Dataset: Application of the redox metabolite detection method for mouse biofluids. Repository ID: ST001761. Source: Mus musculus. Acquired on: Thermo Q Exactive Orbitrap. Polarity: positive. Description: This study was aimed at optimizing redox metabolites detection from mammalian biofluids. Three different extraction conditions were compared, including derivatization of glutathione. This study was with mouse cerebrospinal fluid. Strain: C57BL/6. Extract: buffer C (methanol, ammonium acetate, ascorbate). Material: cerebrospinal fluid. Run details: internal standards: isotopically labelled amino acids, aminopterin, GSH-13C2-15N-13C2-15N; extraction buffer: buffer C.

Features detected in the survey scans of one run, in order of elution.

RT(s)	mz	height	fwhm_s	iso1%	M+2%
466	118.050	3.0e4	125	-	-
466	189.050	2.7e4	26	-	-
466	128.034	2.2e4	20	-	-
466	115.075	2.2e4	14	-	-
467	229.154	1.0e5	14	-	-
467	146.081	8.3e4	21	-	-
467	343.074	6.8e4	26	-	-
467	307.065	6.2e4	24	-	-
467	258.060	4.7e4	78	-	-
467	236.076	3.2e4	15	-	-
467	364.136	2.9e4	42	-	-
467	215.164	2.6e4	18	-	-
467	404.235	2.3e4	12	-	-
467	577.413	2.3e4	15	-	-
469	161.092	1.1e5	14	-	-
469	207.061	4.1e4	50	-	-
469	203.183	3.1e4	81	-	-
469	400.253	3.0e4	42	-	-
469	214.984	3.0e4	56	-	-
469	138.091	2.6e4	18	-	-
469	306.300	2.4e4	11	-	-
469	415.098	2.2e4	24	-	-
470	422.028	1.0e5	26	-	-
470	334.053	6.2e4	18	-	-
470	260.076	5.4e4	30	-	-
470	341.155	4.5e4	18	-	-
470	214.071	4.3e4	56	-	-
470	124.039	4.0e4	81	-	-
470	171.040	3.6e4	60	-	-
470	208.093	3.3e4	14	-	-
470	416.011	3.0e4	11	-	-
470	340.113	2.7e4	17	-	-
470	301.066	2.5e4	11	-	-
470	168.077	2.1e4	9	-	-
470	242.065	2.0e4	17	-	-
472	240.142	3.7e4	196	-	-
472	245.076	3.7e4	23	-	-
472	229.043	2.7e4	15	-	-
472	236.124	2.6e4	27	-	-
473	394.029	3.0e4	12	-	-
473	250.029	2.5e4	9	-	-
473	278.268	2.3e4	17	-	-
473	193.159	2.0e4	11	-	-
475	224.977	6.8e4	18	-	-
475	359.038	4.7e4	14	-	-
475	230.066	3.2e4	24	-	-
475	79.021	2.1e4	21	-	-
476	296.097	9.4e4	24	-	-
476	312.976	6.0e4	20	-	-
476	279.090	5.6e4	18	-	-
476	155.010	5.5e4	15	-	-
476	292.113	5.1e4	29	-	-
476	434.080	4.5e4	17	-	-
476	263.123	4.4e4	21	-	-
476	173.092	4.3e4	26	-	-
476	354.083	4.1e4	17	-	-
476	656.580	3.6e4	9	-	-
476	169.133	3.4e4	149	-	-
476	336.104	3.2e4	78	-	-
476	286.055	2.8e4	11	-	-
476	159.149	2.5e4	42	-	-
476	332.999	2.5e4	15	-	-
476	159.157	2.3e4	39	-	-
478	248.076	9.2e4	26	-	-
478	423.012	8.1e4	14	-	-
478	339.263	7.8e4	81	-	-
478	349.087	7.1e4	27	-	-
478	89.034	3.9e4	17	-	-
478	581.030	3.7e4	9	-	-
478	376.134	3.4e4	36	-	-
478	580.322	3.2e4	18	-	-
478	389.000	3.0e4	14	-	-
478	230.139	2.7e4	8	-	-
478	159.065	2.5e4	8	-	-
478	244.118	2.2e4	12	-	-
478	128.071	2.1e4	20	-	-
479	137.034	1.2e5	18	-	-
479	146.117	7.8e4	15	-	-
479	148.982	7.5e4	20	-	-
479	448.349	2.7e4	50	-	-
479	319.063	2.3e4	29	-	-
479	410.990	2.2e4	12	-	-
481	182.033	2.9e4	26	-	-
481	368.069	2.8e4	11	-	-
481	154.086	2.6e4	44	-	-
481	263.024	2.5e4	11	-	-
482	367.021	4.9e4	18	-	-
482	331.044	4.0e4	8	-	-
482	332.060	3.9e4	23	-	-
482	444.056	3.3e4	9	-	-
482	112.039	3.1e4	65	-	-
482	277.179	2.5e4	14	-	-
482	175.111	2.5e4	35	-	-
482	131.085	2.4e4	53	-	-
484	161.136	5.4e4	17	-	-
484	211.019	4.0e4	14	-	-
484	326.088	3.3e4	14	-	-
484	129.066	3.2e4	38	-	-
484	115.075	2.7e4	45	-	-
484	425.287	2.5e4	18	-	-
484	499.056	2.4e4	9	-	-
484	276.119	2.4e4	9	-	-
484	238.180	2.3e4	26	-	-
484	354.042	2.3e4	11	-	-
484	181.122	2.3e4	12	-	-
484	138.091	2.0e4	15	-	-
485	711.069	8.4e4	15	-	-
485	279.118	5.2e4	20	-	-
485	340.046	5.0e4	15	-	-
485	709.071	4.7e4	14	-	-
485	284.981	3.5e4	15	-	-
485	285.046	3.5e4	11	-	-
485	186.149	3.3e4	149	-	-
485	197.089	3.0e4	6	-	-
485	303.049	2.9e4	9	-	-
485	144.987	2.7e4	36	-	-
485	220.133	2.0e4	11	-	-
487	338.050	5.3e4	17	-	-
487	717.059	5.2e4	14	-	-
487	258.044	3.9e4	12	-	-
487	255.118	3.7e4	26	-	-
487	446.053	3.5e4	12	-	-
487	279.058	3.0e4	29	-	-
487	355.283	2.9e4	38	-	-
487	229.081	2.8e4	24	-	-
487	154.050	2.4e4	26	-	-
488	713.066	8.5e4	18	-	-
488	715.063	8.3e4	15	-	-
488	140.034	3.8e4	32	-	-
488	535.264	3.7e4	36	-	-
488	198.010	3.5e4	21	-	-
488	177.043	2.6e4	9	-	-
490	263.000	6.6e4	18	-	-
490	186.160	4.9e4	66	-	-
490	164.055	4.3e4	62	-	-
490	235.092	4.2e4	14	-	-
490	247.057	3.9e4	14	-	-
490	336.052	3.6e4	15	-	-
490	183.138	2.0e4	9	-	-
491	365.173	1.1e5	14	-	-
491	203.102	1.0e5	8	-	-
491	450.022	8.7e4	30	-	-
491	297.069	7.9e4	21	-	-
491	203.139	6.8e4	15	-	-
491	380.241	5.8e4	122	-	-
491	127.050	3.8e4	42	-	-
491	127.086	2.9e4	14	-	-
491	394.032	2.9e4	12	-	-
491	191.111	2.8e4	20	-	-
491	132.102	2.7e4	29	-	-
491	215.066	2.6e4	15	-	-
491	621.439	2.5e4	26	-	-
491	198.112	2.5e4	14	-	-
491	329.159	2.3e4	9	-	-
491	656.581	2.0e4	9	-	-
493	147.029	3.5e4	60	-	-
494	132.065	5.0e4	20	-	-
494	192.059	3.1e4	6	-	-
494	190.050	2.7e4	35	-	-
494	100.039	2.5e4	33	-	-
494	231.030	2.4e4	23	-	-
494	432.237	2.2e4	15	-	-
496	189.985	1.1e5	20	-	-
496	190.071	3.3e4	45	-	-
496	450.042	3.1e4	20	-	-
496	378.113	3.1e4	20	-	-
496	168.077	3.0e4	26	-	-
496	386.080	2.7e4	9	-	-
496	663.046	2.6e4	17	-	-
497	364.098	4.9e4	20	-	-
497	403.009	4.7e4	18	-	-
497	512.415	4.0e4	29	-	-
497	280.104	3.6e4	324	-	-
497	300.165	3.5e4	11	-	-
497	443.021	3.0e4	18	-	-
497	405.062	2.9e4	15	-	-
497	614.482	2.8e4	24	-	-
497	223.063	2.7e4	62	-	-
497	488.300	2.7e4	38	-	-
497	556.441	2.7e4	23	-	-
497	252.159	2.7e4	53	-	-
497	194.066	2.5e4	11	-	-
497	223.092	2.4e4	15	-	-
497	368.972	2.4e4	14	-	-
497	153.066	2.2e4	9	-	-
499	276.144	1.2e5	15	-	-
499	250.050	1.1e5	29	-	-
499	277.089	9.0e4	18	-	-
499	134.019	5.2e4	17	-	-
499	315.079	5.2e4	57	-	-
499	341.058	5.1e4	14	-	-
499	263.087	5.1e4	27	-	-
499	192.041	4.9e4	23	-	-
499	304.066	4.5e4	36	-	-
499	255.046	4.1e4	23	-	-
499	116.992	4.0e4	24	-	-
499	262.103	3.8e4	15	-	-
499	656.045	3.2e4	15	-	-
499	309.041	3.0e4	14	-	-
499	465.012	2.9e4	15	-	-
